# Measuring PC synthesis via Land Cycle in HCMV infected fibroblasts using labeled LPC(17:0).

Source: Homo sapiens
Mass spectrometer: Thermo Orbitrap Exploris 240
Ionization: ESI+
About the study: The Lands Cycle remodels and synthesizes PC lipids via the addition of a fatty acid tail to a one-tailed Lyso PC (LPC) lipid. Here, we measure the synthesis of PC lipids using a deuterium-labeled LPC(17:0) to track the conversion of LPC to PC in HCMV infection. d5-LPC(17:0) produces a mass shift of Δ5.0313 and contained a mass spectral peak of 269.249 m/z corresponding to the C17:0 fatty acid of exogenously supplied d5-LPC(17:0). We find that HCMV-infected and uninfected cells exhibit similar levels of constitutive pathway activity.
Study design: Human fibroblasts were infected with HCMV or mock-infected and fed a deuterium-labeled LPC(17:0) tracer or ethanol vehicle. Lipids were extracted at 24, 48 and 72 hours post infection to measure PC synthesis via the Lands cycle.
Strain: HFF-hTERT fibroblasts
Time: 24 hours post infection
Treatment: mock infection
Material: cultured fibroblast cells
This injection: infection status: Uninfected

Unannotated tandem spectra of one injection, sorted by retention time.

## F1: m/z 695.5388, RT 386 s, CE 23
78.0166/16
86.9179/12
97.0108/13
118.0526/14
184.0733/999
377.8920/14
419.4361/14
441.8531/14
662.8866/13
695.5379/200

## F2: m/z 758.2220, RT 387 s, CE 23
184.0732/559
239.0947/233
281.0510/331
299.0616/999
355.0694/407
359.0282/349
415.0365/403
429.0883/615
503.1070/538
700.4910/163

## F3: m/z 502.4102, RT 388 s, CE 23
73.0168/460
112.9914/356
124.0603/355
155.8781/451
226.8502/335
281.0522/392
299.0616/999
378.6920/396
415.0370/886

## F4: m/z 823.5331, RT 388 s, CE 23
184.0734/985
327.2896/134
387.2899/195
483.2492/131
485.2449/999
562.8563/138
563.5038/495
697.5264/228
764.4868/204
823.5410/351

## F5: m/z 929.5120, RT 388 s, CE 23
136.9764/9
192.2090/10
207.0558/8
286.9901/213
352.1548/9
420.1101/10
631.6982/9
793.4953/14
883.4592/19
929.5124/999

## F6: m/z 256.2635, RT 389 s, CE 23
256.2632/999

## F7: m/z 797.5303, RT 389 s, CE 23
120.9659/100
184.0732/303
339.2889/151
340.2926/114
361.2720/31
445.2319/26
459.2480/999
460.2515/989
615.4959/42
739.4900/122

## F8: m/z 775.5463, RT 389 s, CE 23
85.9974/27
89.0891/27
171.8820/27
184.0734/999
185.0773/79
246.8372/28
339.2895/238
370.7011/31

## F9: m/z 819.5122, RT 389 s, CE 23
184.0733/46
481.2278/7
819.5120/999

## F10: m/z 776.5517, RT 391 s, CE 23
104.1070/11
184.0732/999
339.2892/16
340.2933/13
758.5687/29

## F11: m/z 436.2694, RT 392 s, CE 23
78.0927/999
190.7907/792
193.1546/952
377.3182/993
404.2795/937

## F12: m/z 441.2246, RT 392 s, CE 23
95.9697/14
441.2244/999

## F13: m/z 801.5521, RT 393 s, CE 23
86.0602/19
181.9758/17
184.0733/736
185.0769/53
219.1744/999
274.7765/17
276.1918/20
305.0598/20
554.3338/17
616.5351/50

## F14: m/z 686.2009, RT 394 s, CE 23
184.0735/624
239.0953/240
355.0700/293
356.0702/211
357.0677/426
429.0894/548
430.0880/337
431.0870/999
545.4550/231
686.2039/198

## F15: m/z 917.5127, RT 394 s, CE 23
286.9903/220
305.0007/5
653.5109/6
819.5146/7
917.5125/999

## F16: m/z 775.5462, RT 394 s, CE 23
184.0733/999
185.0773/23
207.9988/25
321.8640/13
339.2897/13
340.2925/20
522.3558/19
527.3401/12
717.4603/12
758.5720/23

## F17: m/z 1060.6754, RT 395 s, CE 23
898.6227/6
1060.6749/999

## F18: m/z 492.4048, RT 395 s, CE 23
59.1246/748
91.5986/999
95.6688/845
129.7909/879
151.3351/802
203.7658/837
229.0588/722
276.3140/822
482.6426/777

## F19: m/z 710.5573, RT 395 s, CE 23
184.0732/999
185.0768/154
185.9239/11
241.8432/10
528.4755/25
652.4675/107
667.4303/11
710.5565/266

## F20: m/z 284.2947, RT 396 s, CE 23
284.1255/6
284.2946/999

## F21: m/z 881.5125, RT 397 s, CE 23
184.0736/7
286.9902/182
287.0107/9
395.2802/5
525.1906/12
577.5163/6
881.5128/999

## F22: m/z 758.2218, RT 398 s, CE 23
184.0732/280
221.0840/135
239.0948/225
281.0509/271
299.0616/999
355.0698/401
359.0289/322
415.0366/354
429.0884/542
503.1074/459

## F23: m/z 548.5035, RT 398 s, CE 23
102.1277/999
142.0797/692
172.9969/621
218.7537/625
223.9877/703

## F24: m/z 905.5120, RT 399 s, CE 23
104.1070/11
129.8734/6
199.9452/6
286.9902/218
309.0150/7
338.2265/7
628.5386/11
704.6425/7
772.9165/7
905.5120/999

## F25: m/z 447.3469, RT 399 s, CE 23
157.9447/399
191.9650/380
314.0084/510
359.0257/458
361.0276/999
429.1467/532
447.3464/688

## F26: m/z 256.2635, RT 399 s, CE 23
256.2633/999

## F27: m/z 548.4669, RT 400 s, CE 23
83.0248/85
102.1276/82
176.0684/90
201.0699/92
224.2489/77
260.3023/80
465.9644/91
527.5445/82
548.4694/999

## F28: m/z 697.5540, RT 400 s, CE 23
184.0733/999
185.0770/166
264.2686/276
272.2586/25
282.2789/27
369.1219/24
506.4929/58
518.4927/391
520.5085/64
536.5039/113

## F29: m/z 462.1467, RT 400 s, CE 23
145.9186/793
160.0741/803
260.3243/786
323.8619/769
338.6985/829
341.7752/893
344.9267/812
360.0279/984
396.7197/999

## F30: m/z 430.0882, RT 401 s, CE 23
73.0467/117
91.0573/95
149.0448/73
167.0554/67
341.0176/96
342.0179/286
359.0284/316
360.0286/999
361.0261/54
430.0890/662
